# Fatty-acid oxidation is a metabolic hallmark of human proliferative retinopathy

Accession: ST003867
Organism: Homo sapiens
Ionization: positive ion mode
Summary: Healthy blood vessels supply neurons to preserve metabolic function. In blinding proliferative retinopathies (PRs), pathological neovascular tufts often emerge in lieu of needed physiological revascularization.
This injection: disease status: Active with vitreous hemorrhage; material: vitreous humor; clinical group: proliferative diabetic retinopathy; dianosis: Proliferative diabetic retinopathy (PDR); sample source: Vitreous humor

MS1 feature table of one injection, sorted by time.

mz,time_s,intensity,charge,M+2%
357.348,396,2.2e5,-,-
159.092,397,2.1e5,-,-
167.013,397,1.0e5,-,-
111.092,397,1.0e5,-,-
132.081,397,1.0e5,-,-
136.112,397,2.7e5,-,-
146.060,397,1.5e5,-,-
782.570,398,9.8e5,1,-
227.079,398,1.3e5,-,-
84.044,398,1.1e5,-,-
141.959,398,9.8e5,-,-
138.995,398,2.2e5,-,-
159.969,398,1.4e5,-,-
217.107,399,5.9e5,-,-
114.091,399,5.7e5,-,-
120.066,399,4.0e5,-,-
365.106,399,2.2e5,-,-
268.091,399,1.7e5,-,-
175.054,399,1.3e5,-,-
151.096,399,1.1e5,-,-
214.095,399,1.0e5,-,-
364.121,399,1.0e6,1,-
203.053,399,4.9e5,-,-
80.948,399,4.0e5,-,-
244.075,399,3.9e5,1,-
267.112,399,3.3e5,1,-
246.109,399,2.8e5,-,-
228.196,399,2.5e5,1,-
202.069,399,2.0e5,-,-
304.019,399,1.9e5,1,31
219.098,399,1.9e5,-,-
227.175,399,1.4e5,-,-
147.076,399,1.3e5,-,-
162.076,399,1.2e5,-,-
82.945,399,1.1e5,-,-
245.075,399,1.0e5,-,-
342.140,399,1.0e5,-,-
768.590,399,1.0e5,1,-
784.586,400,5.5e5,1,-
184.144,400,1.3e5,-,-
786.601,400,1.1e6,1,-
146.980,400,4.8e5,-,-
689.492,400,1.0e5,2,-
276.101,401,7.4e5,1,5
104.071,401,1.4e5,-,-
788.618,401,4.6e5,1,12
155.154,401,3.7e5,1,-
421.340,401,2.6e5,1,-
406.132,401,1.6e5,1,-
399.358,401,1.5e5,1,-
231.074,402,2.0e5,-,-
209.092,402,1.0e6,1,-
192.065,402,5.2e5,1,-
780.552,402,2.6e5,1,-
253.056,402,2.6e5,1,-
84.508,402,1.5e5,-,-
136.076,402,1.2e5,-,-
94.065,402,1.1e5,-,-
217.107,403,5.8e5,-,-
172.152,403,1.8e5,-,-
130.050,404,2.9e5,1,-
325.038,404,1.2e5,-,-
117.066,404,1.6e6,1,-
329.316,404,2.8e5,1,-
174.014,405,8.8e5,1,-
732.554,405,3.0e5,1,-
144.138,405,2.5e5,-,-
135.003,405,8.1e5,1,-
319.167,405,1.3e5,1,-
242.001,405,1.0e5,-,-
734.570,406,6.6e5,1,12
158.964,406,1.9e5,-,-
270.978,406,1.6e5,-,-
309.989,406,1.2e5,-,-
120.081,407,1.5e6,-,-
128.131,407,3.0e5,-,-
520.333,407,1.3e5,1,-
218.100,408,6.2e5,-,-
217.107,408,5.7e5,-,-
274.086,408,1.2e5,-,-
127.125,408,6.3e5,-,-
346.025,408,1.9e5,-,-
756.552,408,1.4e5,1,-
361.075,408,1.1e5,-,-
393.309,409,5.3e5,1,-
706.538,409,1.4e5,1,-
214.084,409,1.0e5,-,-
245.074,409,9.9e4,-,-
364.121,409,1.2e6,1,-
263.197,409,3.5e5,1,-
131.049,409,3.4e5,-,-
371.327,409,3.3e5,1,-
268.090,409,2.1e5,-,-
188.068,409,1.4e5,-,-
103.054,409,1.2e5,-,-
149.060,410,4.8e5,1,-
405.161,410,3.8e5,1,-
397.111,410,2.6e5,-,-
473.149,410,1.4e5,-,-
126.118,410,1.4e5,-,-
